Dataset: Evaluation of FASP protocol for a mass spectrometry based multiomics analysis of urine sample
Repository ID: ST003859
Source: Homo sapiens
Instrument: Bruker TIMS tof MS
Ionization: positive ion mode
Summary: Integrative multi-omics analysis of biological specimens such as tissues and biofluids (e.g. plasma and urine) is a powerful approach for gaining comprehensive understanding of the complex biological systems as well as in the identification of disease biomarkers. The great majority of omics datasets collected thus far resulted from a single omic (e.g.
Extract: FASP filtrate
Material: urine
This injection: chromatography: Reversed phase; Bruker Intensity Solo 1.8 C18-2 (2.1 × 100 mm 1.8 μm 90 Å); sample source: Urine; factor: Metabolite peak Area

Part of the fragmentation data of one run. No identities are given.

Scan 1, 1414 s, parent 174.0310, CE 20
43.0175 999
44.9909 732
53.9370 295
89.1236 127
111.9537 127
166.1359 127

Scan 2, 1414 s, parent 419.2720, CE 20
74.0218 79
78.0119 79
104.8718 79
105.0780 79
123.9535 79
146.1147 79
173.9399 79
263.7674 79
276.0163 263
283.8613 123
415.2503 79
419.2689 999

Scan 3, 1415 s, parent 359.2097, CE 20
52.9807 225
87.8669 225
96.0027 225
145.9628 225
167.8094 225
168.9474 225
183.0101 225
221.9702 225
237.9663 999
266.2441 225
328.0692 225
350.8620 225
352.3975 225
359.2104 450

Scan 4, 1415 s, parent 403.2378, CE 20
42.0204 98
66.0386 98
70.9787 98
86.9617 98
94.0050 98
261.8665 98
266.9265 326
285.8577 98
291.6908 98
296.8401 369
301.3526 98
371.9851 98
378.7758 98
403.2428 999

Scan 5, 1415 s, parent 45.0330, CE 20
41.5581 999

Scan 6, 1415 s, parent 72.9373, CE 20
48.9774 999
71.1112 999

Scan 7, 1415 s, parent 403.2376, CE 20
137.8896 92
140.8584 92
180.2311 92
181.9739 92
203.8248 540
245.0467 326
267.0988 194
277.2708 92
311.2907 184
344.6659 92
356.3830 92
368.9599 92
386.3998 92
396.8066 92
403.2402 999

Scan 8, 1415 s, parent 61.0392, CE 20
61.3555 999

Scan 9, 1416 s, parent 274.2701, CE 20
70.0641 708
112.9591 728
133.8446 187
138.9606 999
148.0858 187
184.2368 187
227.9104 187
255.2483 624
274.2672 479

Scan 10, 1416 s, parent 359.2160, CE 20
55.0539 637
101.9058 155
104.8718 155
126.8965 155
155.8469 155
166.9295 448
205.1962 155
256.1953 155
280.9287 603
294.7536 155
295.7150 155
310.0777 155
324.9165 448
335.2594 155
340.3783 155
350.2911 155
359.2131 999

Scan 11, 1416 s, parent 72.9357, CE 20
43.5594 136
55.9345 454
62.6400 136
72.9357 999

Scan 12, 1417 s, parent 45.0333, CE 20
45.3503 999

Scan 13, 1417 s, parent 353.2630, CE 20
43.0535 612
47.9751 145
61.0397 983
92.8777 145
107.0625 145
155.0670 145
171.1136 532
200.8451 242
209.9059 145
218.9523 677
251.8897 403
264.8508 145
281.0892 145
286.7672 145
313.8058 145
314.9122 548
325.3363 145
334.3966 145
341.1087 999

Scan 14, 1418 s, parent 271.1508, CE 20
62.0543 140
68.9724 140
69.0692 999
102.9335 827
124.9297 874
156.9714 827
158.9907 687
177.9094 515
180.0961 140
185.9604 671
190.9440 687
207.2411 140
247.2286 140
254.2465 702

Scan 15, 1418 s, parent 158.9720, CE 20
55.0156 173
55.9346 999
56.9419 692
56.9501 557
59.8943 173
70.9577 826
116.9882 173
133.9610 173
151.1154 173

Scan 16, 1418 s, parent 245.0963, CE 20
43.0157 999
61.0383 981
115.8756 164
146.9903 726
182.1775 164
193.0088 164

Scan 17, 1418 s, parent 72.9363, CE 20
45.8555 122
55.9351 999
59.3482 122
66.4787 122

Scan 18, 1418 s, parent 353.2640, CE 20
43.0536 309
61.0394 793
71.9284 529
156.9359 132
158.8873 397
165.0924 999
203.0872 543
213.9489 543
228.9509 132
262.8033 132
289.9082 735

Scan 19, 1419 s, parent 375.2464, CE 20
50.9415 26
121.9894 115
134.8812 26
191.1964 26
245.8860 26
259.1522 26
272.2946 26
272.8291 26
277.2446 26
287.9661 69
299.9623 89
363.4019 26
375.2463 999

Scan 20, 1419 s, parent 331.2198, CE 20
43.0518 812
44.0557 949
55.9343 400
58.9879 112
67.0526 500
69.0690 649
71.0832 961
131.9798 787
150.9140 362
168.9191 612
178.9190 712
180.2226 112
182.8018 112
185.9241 512
198.1323 112
210.9705 350
216.9977 300
238.0123 312
241.9615 450
265.3165 112
288.3504 112
305.0857 112
331.2199 999

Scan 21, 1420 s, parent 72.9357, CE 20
42.0335 419
42.4955 86
42.8240 86
51.2380 86
51.5321 86
53.3796 86
55.0040 86
55.9338 999
57.9337 181
58.3379 86
59.5566 86
65.7019 86
68.4201 86

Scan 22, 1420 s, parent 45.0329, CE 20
44.0129 999

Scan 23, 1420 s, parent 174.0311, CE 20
41.4933 999
42.4156 999
50.1325 999
59.1159 999
67.3607 999
74.3683 999
90.6703 999
91.1169 999
104.4216 999
121.7376 999
123.7855 999
143.8098 999
145.3558 999
147.2054 999

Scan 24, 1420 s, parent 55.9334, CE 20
50.8719 72
55.9330 999

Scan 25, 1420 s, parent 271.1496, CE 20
45.0324 999
47.9381 77
56.9640 491
87.1039 77
102.9459 413
143.0401 336
167.8746 77
167.9113 327
167.9392 284
176.1900 77
178.9336 77
182.7890 77
189.1632 241
211.8963 77
235.1856 77
254.2463 233
257.2983 77

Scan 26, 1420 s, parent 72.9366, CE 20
48.5691 87
55.9328 999
57.9341 242
59.0024 87
63.2486 87
72.9358 252

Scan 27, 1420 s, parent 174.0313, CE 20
71.0767 237
74.9877 237
106.9877 999
157.1683 237

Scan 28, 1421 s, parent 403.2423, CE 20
67.0531 705
82.8948 132
95.9657 132
132.8427 132
152.9254 132
210.2157 132
215.1115 132
225.0484 132
230.8239 132
291.1890 646
307.3679 514
311.1558 382
345.2293 470
370.9430 132
403.2473 999

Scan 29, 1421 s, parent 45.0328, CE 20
42.7273 999

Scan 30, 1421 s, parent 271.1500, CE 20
55.9336 772
56.0275 204
62.9764 204
75.9928 204
96.0874 204
128.9336 204
145.8564 204
152.9254 204
183.9128 863
211.1413 999
254.0213 340
254.2465 749
255.0393 204
255.2614 386
261.8182 204
266.9550 204

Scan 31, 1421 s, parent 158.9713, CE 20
56.9411 999
56.9582 146
62.5207 73
65.1323 73
72.7722 73
76.2561 73
77.9647 73
87.8080 73
90.3444 73
148.6027 73

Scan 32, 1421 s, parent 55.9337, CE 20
48.3568 110
55.9339 999

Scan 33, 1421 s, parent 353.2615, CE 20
45.0327 999
57.0671 197
127.8864 118
165.9294 118
188.9039 460
207.1642 118
232.8677 118
244.0134 381
267.8670 592
292.1930 131
305.0747 381
340.7554 118
353.2598 342

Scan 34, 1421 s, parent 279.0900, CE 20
46.0365 588
48.9071 88
56.9426 245
57.0307 245
70.9589 333
71.9913 88
72.9374 225
74.9524 539
87.9230 353
100.9342 274
118.9409 999
129.0661 343
133.9481 500
135.9420 421
136.9502 411
141.9686 578
142.9788 137
154.9579 362
158.9716 470
160.9642 343
162.9641 401
163.9738 235
178.2241 284
180.1073 294
181.1590 245
205.0143 333
220.0080 353
279.0871 196

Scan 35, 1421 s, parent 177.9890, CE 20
40.2304 428
55.9337 999
60.5579 428
94.0568 428
109.5718 428
139.1920 428
171.2803 428
174.5665 428

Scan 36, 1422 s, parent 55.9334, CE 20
44.0859 214
53.4853 214
55.9331 999

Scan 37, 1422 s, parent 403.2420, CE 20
44.0588 187
81.0944 187
109.9901 187
138.9916 812
146.9023 187
184.1686 187
192.8909 187
211.7545 187
233.9916 999
237.8105 187
284.7879 728
295.2881 187
330.1393 187
338.2532 187
403.2427 624

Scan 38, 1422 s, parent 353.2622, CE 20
53.0370 999
61.0407 913
67.9166 155
75.9051 155
212.8679 879
259.8841 465
291.9135 413
294.8561 155
345.1329 155
350.8561 155

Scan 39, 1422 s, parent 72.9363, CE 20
43.0691 176
43.9170 176
55.9336 685
57.3148 176
68.7611 176
72.9359 999

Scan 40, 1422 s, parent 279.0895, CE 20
53.9427 526
55.9348 473
56.9408 841
57.0690 644
72.9344 933
84.0421 421
102.9460 644
107.9476 605
114.9794 644
118.9410 552
130.9762 697
135.9447 828
144.9583 473
148.9862 683
153.9536 250
158.9709 815
160.9624 552
160.9887 657
172.0131 408
175.0088 460
178.9942 999
183.0355 473
186.0975 118
197.1755 118
203.0297 473
210.7995 118
269.0602 565

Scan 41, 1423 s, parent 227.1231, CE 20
79.9984 187
120.9515 999
130.9259 187
200.0017 187

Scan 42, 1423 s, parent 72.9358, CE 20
42.5221 272
56.9331 999
64.5249 272

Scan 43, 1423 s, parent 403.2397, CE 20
58.0310 170
61.0356 641
84.9566 170
95.9657 170
201.8818 509
267.1007 735
267.2298 170
326.9398 339
336.8441 170
343.0054 490
403.2362 999

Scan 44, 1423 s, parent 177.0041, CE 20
50.9751 300
75.9229 300
78.9946 999
79.0342 300
164.0961 300

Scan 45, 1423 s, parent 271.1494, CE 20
70.9999 132
116.9622 529
150.9336 632
166.9312 602
168.9187 543
245.9573 999
254.2425 500

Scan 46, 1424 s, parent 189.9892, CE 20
57.9326 999
58.5902 191
65.0398 191
68.4279 191
92.3422 191
105.2456 191
106.4746 191
147.6195 191
165.6663 191

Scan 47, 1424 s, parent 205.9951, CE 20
41.0377 845
75.0340 173
89.9057 173
106.0728 173
132.9691 826
133.0326 615
144.9907 941
164.9836 730
166.9434 653
170.9388 999

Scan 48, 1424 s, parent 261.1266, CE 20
73.0261 411
84.9592 369
130.9759 213
131.9765 241
175.9501 290
200.1593 262
261.1274 999

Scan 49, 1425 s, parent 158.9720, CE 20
55.9805 284
56.9411 999
71.6224 82
71.8420 82
84.5515 82
126.6735 82
142.6586 82

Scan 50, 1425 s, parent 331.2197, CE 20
57.0321 999
119.8768 280
166.9327 466
174.9782 693
187.9719 120
190.9984 559
193.1486 120
194.9423 639
200.9849 666
207.9748 120
225.0130 120
226.9667 240
228.9491 426
230.8984 666
240.9230 120
249.1203 120
273.9102 120
313.2728 200
331.2194 932

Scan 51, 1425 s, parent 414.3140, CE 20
45.0362 400
57.0676 312
57.9325 599
60.0014 112
61.0397 437
61.9652 112
86.9192 112
96.0519 112
151.9978 112
172.8513 112
185.1254 112
195.7831 112
196.0075 112
232.0266 112
271.1495 999
272.1540 425
278.0179 500
337.8523 375
358.9810 112
365.1297 112
407.7451 112
